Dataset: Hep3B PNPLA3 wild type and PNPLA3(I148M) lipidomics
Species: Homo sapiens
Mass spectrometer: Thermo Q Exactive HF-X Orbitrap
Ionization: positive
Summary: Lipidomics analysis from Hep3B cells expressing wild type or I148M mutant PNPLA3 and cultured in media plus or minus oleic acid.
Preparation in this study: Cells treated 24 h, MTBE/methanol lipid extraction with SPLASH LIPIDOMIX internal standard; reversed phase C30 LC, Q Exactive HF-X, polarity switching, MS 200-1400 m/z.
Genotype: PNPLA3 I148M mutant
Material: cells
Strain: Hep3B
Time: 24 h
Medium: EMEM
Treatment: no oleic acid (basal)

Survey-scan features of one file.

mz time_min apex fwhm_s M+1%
1576.1257 10.72 1.3e6 4 -
365.3048 10.72 1.1e6 6 -
657.5913 10.72 9.9e5 6 -
201.8895 10.72 9.6e5 6 -
1524.1006 10.72 9.5e5 7 -
665.6552 10.74 4.5e6 9 51
844.5262 10.74 3.5e6 7 71
1638.1469 10.74 2.3e6 5 116
1588.1286 10.74 2.0e6 7 77
558.4856 10.74 1.5e6 5 -
1586.1155 10.74 9.5e5 5 95
799.9197 10.75 3.3e6 8 -
813.2997 10.75 3.0e6 7 -
855.5705 10.75 2.1e6 11 -
814.3192 10.75 1.7e6 6 -
1486.0833 10.75 1.1e6 6 -
1462.0838 10.77 3.7e6 8 -
1450.0842 10.77 1.8e6 11 108
1416.0817 10.78 2.0e6 7 -
706.6744 10.78 1.8e6 6 -
761.6316 10.78 1.7e6 7 -
706.6521 10.80 2.4e6 10 -
858.5994 10.81 3.9e6 11 59
1424.0642 10.81 2.5e6 7 73
1463.0860 10.81 2.0e6 9 -
1444.1792 10.81 1.7e6 5 -
1434.0496 10.81 1.3e6 4 98
744.4955 10.83 6.2e6 11 44
760.6288 10.83 4.9e6 7 -
712.0557 10.83 4.7e6 11 -
701.0855 10.83 4.6e6 9 -
737.6393 10.83 4.3e6 9 -
706.8791 10.83 2.9e6 7 -
713.0724 10.83 2.3e6 7 -
712.5455 10.83 2.2e6 6 -
706.1775 10.83 2.1e6 5 55
1437.0711 10.83 1.6e6 6 -
722.5526 10.84 5.5e6 5 40
1487.0853 10.84 1.7e6 8 -
739.6117 10.84 1.3e6 6 -
854.5660 10.86 3.1e6 11 -
1570.0835 10.86 2.4e6 8 97
702.0745 10.86 1.9e6 11 -
1488.0993 10.87 3.7e6 13 101
1477.0975 10.87 1.2e6 7 -
786.5025 10.89 6.4e6 6 38
770.5078 10.89 3.2e6 12 -
1564.1321 10.90 2.5e6 5 -
1596.1000 10.90 2.2e6 3 -
820.5864 10.91 4.2e6 13 64
601.5178 10.91 1.5e6 6 -
1554.0549 10.93 5.6e6 5 108
520.5092 10.93 4.6e6 7 -
1546.0839 10.93 1.8e6 16 -
715.5079 10.94 1.5e6 5 -
302.7934 10.94 1.2e6 13 -
664.4919 10.97 3.4e6 8 51
214.4484 10.99 2.4e6 6 -
1464.9944 10.99 1.9e6 6 -
732.4542 11.00 6.1e6 21 -
649.5196 11.00 5.8e6 9 57
732.6746 11.00 5.1e6 12 -
1487.0854 11.00 2.4e6 4 -
1476.0912 11.00 2.4e6 19 -
313.2732 11.00 1.2e6 11 -
727.7837 11.02 5.3e6 10 -
739.3992 11.02 5.0e6 10 -
1580.0686 11.02 3.3e6 4 125
1548.0994 11.03 5.7e6 6 91
523.4718 11.03 1.8e6 8 -
1572.0995 11.05 6.7e6 6 95
722.5097 11.05 2.3e6 6 -
651.5356 11.06 6.0e6 6 58
214.4531 11.06 4.7e6 16 -
732.6966 11.06 4.4e6 11 -
882.6129 11.06 3.7e6 7 -
302.7894 11.06 1.8e6 43 -
928.5910 11.07 7.3e6 7 61
758.6323 11.07 3.8e6 6 -
790.0227 11.07 2.5e6 7 -
764.7115 11.07 1.8e6 13 -
796.5844 11.09 5.6e6 10 -
776.2079 11.09 4.6e6 12 43
789.0087 11.09 4.1e6 13 -
1489.1012 11.10 3.1e6 10 -
302.7933 11.10 1.5e6 6 -
733.4787 11.12 5.5e6 10 -
758.6499 11.12 4.7e6 7 -
885.6203 11.12 2.5e6 7 -
1527.1122 11.12 1.8e6 6 -
805.5542 11.13 4.5e6 11 -
706.5020 11.13 1.8e6 11 -
733.1966 11.13 1.5e6 9 -
1591.1503 11.15 5.8e6 10 56
214.4503 11.15 4.6e6 10 -
854.5751 11.15 4.3e6 11 51
778.5373 11.15 3.1e6 14 -
732.9304 11.15 2.6e6 11 -
1590.1484 11.19 5.0e6 12 -
1595.1076 11.19 2.1e6 10 -
1380.0081 11.19 1.8e6 4 -
1448.0685 11.21 6.0e6 10 99
880.5898 11.21 5.3e6 9 46
908.6276 11.21 1.5e6 6 -
202.1474 11.21 9.6e5 6 -
830.5681 11.22 2.5e6 16 -
862.5592 11.22 1.9e6 3 -
1430.0233 11.23 4.1e6 10 76
863.5627 11.23 2.6e6 9 -
1569.0917 11.23 2.1e6 8 -
770.5078 11.23 1.7e6 10 -
1502.1032 11.23 1.4e6 11 -
1407.0264 11.23 1.2e6 6 -
603.5345 11.25 5.5e6 10 43
651.5348 11.25 4.7e6 6 -
719.5341 11.25 2.7e6 17 -
792.5889 11.25 1.9e6 10 -
812.5977 11.25 1.8e6 13 -
821.5877 11.26 1.3e6 8 -
842.5692 11.28 6.9e6 6 50
1576.0532 11.28 4.6e6 7 117
762.5019 11.28 3.9e6 4 -
524.5034 11.28 2.4e6 7 -
1604.0796 11.28 1.6e6 16 -
1433.0377 11.28 1.6e6 5 -
1602.0750 11.28 1.4e6 13 -
1568.1563 11.29 2.5e6 24 -
506.4932 11.31 2.8e6 9 -
741.4484 11.31 2.4e6 5 -
746.4475 11.34 1.9e6 7 -
836.6083 11.35 2.4e6 12 -
1574.1171 11.35 1.7e6 13 114
759.1878 11.35 9.7e5 11 -
1627.0771 11.37 4.7e6 6 119
1527.1089 11.38 5.1e6 10 -
789.5222 11.38 2.5e6 6 -
758.9498 11.38 2.2e6 11 -
1619.1081 11.38 1.8e6 5 -
758.1710 11.38 1.8e6 8 -
779.5415 11.38 1.5e6 10 -
1603.0784 11.39 2.2e6 16 -
1645.1265 11.41 6.1e6 7 94
909.5459 11.41 2.8e6 6 -
1671.1413 11.41 1.6e6 7 -
768.5017 11.41 1.4e6 7 -
341.3048 11.41 1.3e6 3 -
1792.1498 11.42 2.8e6 3 -
1529.0602 11.42 1.8e6 10 -
1620.1141 11.42 1.1e6 6 -
1550.1140 11.44 7.5e6 10 81
788.5181 11.44 3.8e6 10 -
1515.0600 11.44 2.8e6 6 -
758.4415 11.44 2.1e6 13 -
758.1830 11.44 2.0e6 17 -
764.7127 11.45 4.1e6 11 -
752.4992 11.45 4.0e6 11 -
750.5355 11.45 3.9e6 9 -
778.5378 11.45 2.5e6 12 -
753.4907 11.45 2.4e6 21 -
802.6066 11.45 2.0e6 16 -
760.3734 11.45 1.5e6 8 -
783.6151 11.45 1.4e6 6 -
1481.0736 11.45 9.5e5 9 -
765.7281 11.47 2.3e6 22 -
1457.0368 11.47 9.2e5 10 -
653.5497 11.48 4.3e6 6 41
214.4534 11.48 3.3e6 15 -
1558.0867 11.48 2.5e6 6 59
1569.1637 11.48 2.1e6 11 -
771.5140 11.48 1.7e6 9 -
913.5807 11.48 1.7e6 5 -
738.6454 11.48 1.5e6 12 -
656.5240 11.48 1.4e6 9 -
930.6059 11.50 5.9e6 6 39
1508.0827 11.50 3.3e6 14 85
652.5387 11.51 1.3e6 8 -
751.5400 11.51 1.0e6 8 -
796.5245 11.53 1.7e6 18 -
683.6084 11.53 1.1e6 9 -
1523.0844 11.53 1.0e6 10 -
702.6523 11.53 8.9e5 12 -
1474.0843 11.54 7.5e6 10 110
738.5050 11.54 4.5e6 7 40
784.6700 11.54 2.7e6 9 -
1432.0384 11.56 4.6e6 5 90
1448.0678 11.56 2.5e6 9 93
790.5752 11.56 2.1e6 13 -
636.4960 11.56 1.1e6 13 -
792.0619 11.56 9.5e5 9 -
828.6226 11.56 8.9e5 10 -
1501.1034 11.57 7.0e6 11 51
1458.0525 11.57 4.7e6 7 84
723.5105 11.57 3.1e6 13 50
282.2792 11.57 1.6e6 14 -
757.5566 11.57 1.3e6 30 -
285.2425 11.57 1.1e6 9 -
1512.0907 11.57 9.5e5 10 -
680.4798 11.58 7.5e6 16 59
523.4724 11.58 2.1e6 8 -
1538.1046 11.58 1.0e6 7 -
600.4678 11.58 9.1e5 13 -
880.5904 11.60 1.7e6 7 -
1570.1023 11.61 1.8e6 8 87
725.5180 11.61 1.5e6 9 -
1529.0603 11.61 1.4e6 4 -
564.5349 11.61 1.3e6 8 -
764.5217 11.63 5.8e6 10 49
1554.0718 11.63 4.5e6 7 99
834.5268 11.63 2.8e6 7 51
816.5900 11.63 2.0e6 10 -
797.5283 11.63 1.4e6 13 -
644.4936 11.63 1.1e6 5 -
482.4051 11.63 1.1e6 3 -
628.4980 11.63 8.6e5 12 -
1503.1107 11.64 1.9e6 11 -
522.5977 11.64 1.3e6 6 -
1465.1010 11.64 1.0e6 5 -
1624.0805 11.64 8.5e5 7 -
1578.0719 11.64 8.0e5 7 -
668.6177 11.64 6.2e5 10 -
1484.0688 11.66 5.3e6 8 91
1528.1233 11.66 1.6e6 13 -
726.7952 11.66 1.2e6 18 -
1522.0846 11.66 1.2e6 11 -
584.4727 11.66 9.2e5 16 -
737.6522 11.66 7.9e5 6 -
672.5234 11.66 6.5e5 8 -
846.6003 11.67 3.4e6 11 59
1479.1194 11.67 2.2e6 13 -
1580.0836 11.67 1.7e6 4 58
736.6606 11.67 1.4e6 7 -
770.5074 11.67 1.1e6 8 -
731.5402 11.67 1.1e6 17 -
1596.1179 11.67 9.8e5 13 -
1532.0931 11.67 8.9e5 7 -
1462.0816 11.68 2.2e6 8 93
738.3821 11.68 1.3e6 18 -
1488.0951 11.68 1.2e6 7 -
246.1011 11.68 8.4e5 6 -
540.4475 11.70 9.4e5 16 -
1453.1064 11.70 8.6e5 4 -
728.5231 11.72 4.6e6 8 44
1478.1144 11.72 2.0e6 17 -
751.5348 11.72 1.3e6 5 -
496.4203 11.72 8.1e5 7 -
1504.1336 11.73 2.8e6 16 -
1473.1592 11.73 2.5e6 7 -
653.5498 11.73 2.0e6 11 -
227.0704 11.73 1.1e6 14 -
726.2368 11.73 9.9e5 7 -
1511.1760 11.74 3.9e6 8 113
753.5490 11.74 3.5e6 12 -
759.6917 11.74 3.3e6 6 -
690.5427 11.74 2.3e6 10 48
1495.1460 11.74 2.3e6 8 89
760.7068 11.74 1.7e6 8 -
1591.1571 11.74 1.3e6 10 -
797.6501 11.74 8.8e5 3 -
274.2740 11.74 6.7e5 15 -
774.5436 11.76 6.2e6 11 61
816.5747 11.76 5.0e6 6 49
804.5525 11.76 4.7e6 8 50
1485.1604 11.76 2.9e6 9 85
880.5904 11.76 1.7e6 10 -
799.5504 11.76 9.5e5 7 -
1506.2239 11.77 6.1e6 7 90
313.2734 11.77 2.7e6 11 -
1474.1666 11.77 2.4e6 7 -
791.5713 11.77 2.0e6 9 -
751.5998 11.77 1.7e6 16 -
753.2329 11.77 1.4e6 8 -
861.6206 11.77 1.3e6 31 -
1565.1378 11.79 1.6e6 9 -
214.4491 11.80 2.7e6 11 -
1561.1894 11.80 2.2e6 10 74
1544.1549 11.80 1.4e6 11 -
1505.1333 11.82 2.8e6 14 37
788.5964 11.82 2.5e6 14 -
1499.1761 11.83 6.5e6 10 112
791.0447 11.83 2.7e6 18 -
778.2035 11.83 2.5e6 18 -
1466.1134 11.83 1.7e6 11 54
826.5586 11.83 1.2e6 20 -
779.1945 11.83 1.2e6 19 -
746.6489 11.85 4.3e6 17 -
1568.1621 11.85 4.2e6 11 120
750.5814 11.85 2.7e6 11 -
752.5671 11.85 2.5e6 14 -
1554.1472 11.85 2.4e6 11 110
784.6513 11.86 2.5e6 10 -
881.5952 11.86 1.0e6 5 -
784.1837 11.86 1.0e6 8 -
678.5071 11.86 1.0e6 8 -
1559.1676 11.86 9.7e5 4 -
746.1988 11.86 9.2e5 14 -
1492.1307 11.87 4.4e6 10 91
1052.7085 11.87 4.2e6 7 60
784.4995 11.87 3.8e6 16 -
784.4276 11.87 1.0e6 10 -
830.5666 11.89 3.2e6 14 57
1592.1628 11.89 2.2e6 10 124
822.5401 11.89 1.8e6 13 -
1522.1587 11.89 1.1e6 6 -
723.5098 11.89 9.7e5 10 -
794.5940 11.90 4.8e6 11 43
1556.1611 11.90 4.0e6 11 82
214.4468 11.90 2.6e6 18 -
1595.1778 11.90 2.1e6 10 -
818.6052 11.90 2.1e6 27 62
570.5469 11.90 1.8e6 9 -
651.5347 11.90 1.1e6 15 -
584.4724 11.90 7.6e5 5 -
482.4054 11.90 7.5e5 8 -
341.3049 11.92 4.1e6 16 33
367.3206 11.92 1.6e6 15 -
1490.1083 11.92 1.2e6 8 -
1519.1464 11.93 3.3e6 13 -
710.5592 11.93 1.4e6 6 -
743.6036 11.93 1.4e6 15 -
803.5800 11.93 7.7e5 7 -
820.6084 11.95 2.3e6 9 67
702.5358 11.95 1.5e6 19 -
823.5433 11.95 8.4e5 7 -
339.2892 11.96 5.2e6 12 32
601.5190 11.96 4.8e6 9 -
1513.1034 11.96 4.6e6 10 -
1488.1002 11.96 2.8e6 12 82
1526.1109 11.96 2.4e6 14 78
803.8987 11.96 9.9e5 6 -
817.3852 11.96 8.5e5 5 -
311.2579 11.96 6.6e5 4 -
777.5631 11.98 2.6e6 9 -
1520.1521 11.98 2.5e6 10 61
740.6470 11.98 2.4e6 15 -
792.0628 11.98 1.1e6 7 -
741.6373 11.98 1.0e6 13 -
1508.0687 11.99 3.3e6 7 98
1539.1169 11.99 2.3e6 10 79
1574.1153 11.99 1.9e6 10 84
684.2023 11.99 1.6e6 10 -
760.3728 11.99 1.5e6 5 -
761.3644 11.99 6.9e5 4 -
1532.0647 12.00 7.3e6 5 89
1512.0978 12.00 5.8e6 8 -
889.5793 12.00 5.1e6 7 57
1550.1159 12.00 4.4e6 10 107
1514.1127 12.00 4.0e6 12 55
563.5032 12.00 3.1e6 9 49
1576.1310 12.00 3.0e6 11 77
1524.0998 12.00 1.6e6 13 87
1470.0524 12.00 1.3e6 6 120
681.4834 12.00 8.1e5 16 -
788.5179 12.02 3.8e6 6 54
1558.0806 12.02 1.4e6 4 53
1655.1115 12.02 1.2e6 4 -
1562.1090 12.02 9.0e5 8 -
1657.1164 12.02 9.0e5 3 -
302.7914 12.02 8.5e5 17 -
632.5244 12.02 8.3e5 7 -
818.5679 12.03 3.2e6 14 71
1538.1099 12.03 2.5e6 13 -
653.5497 12.03 1.8e6 8 -
765.5236 12.03 1.1e6 16 -
930.6054 12.05 2.2e6 6 64
1496.0686 12.05 1.3e6 8 94
690.5068 12.05 7.2e5 10 -
804.4876 12.05 6.1e5 6 -
627.5336 12.06 4.7e6 11 39
692.5585 12.06 3.5e6 21 45
790.5355 12.06 2.9e6 10 52
674.5100 12.06 1.2e6 10 -
1580.1571 12.06 9.4e5 7 -
1541.1296 12.09 1.4e6 12 -
1528.1232 12.09 7.6e5 12 -
1476.0984 12.09 7.2e5 11 130
589.5191 12.11 3.0e6 10 49
1499.0837 12.11 1.1e6 11 -
762.5638 12.11 1.0e6 11 -
700.5276 12.11 7.4e5 9 -
792.5897 12.12 5.0e6 18 58
713.6555 12.12 2.4e6 10 61
1522.0807 12.12 1.4e6 8 85
752.5216 12.12 1.2e6 8 -
282.2789 12.12 8.7e5 13 -
1520.0659 12.12 6.0e5 5 -
1486.0761 12.12 5.7e5 6 -
1548.1004 12.12 5.7e5 10 -
716.5579 12.13 3.2e6 22 58
1501.1010 12.13 1.3e6 12 76
638.6078 12.13 9.8e5 6 -
1313.1085 12.13 7.0e5 4 -
667.6134 12.15 2.0e6 25 62
1484.0687 12.15 7.8e5 4 -
1333.0841 12.15 7.0e5 6 -
1125.9791 12.15 7.0e5 5 -
659.5128 12.15 6.9e5 24 -
582.5088 12.15 5.8e5 7 -
613.5186 12.16 5.5e6 6 43
264.2684 12.16 4.6e6 7 19
502.4980 12.16 4.0e6 8 49
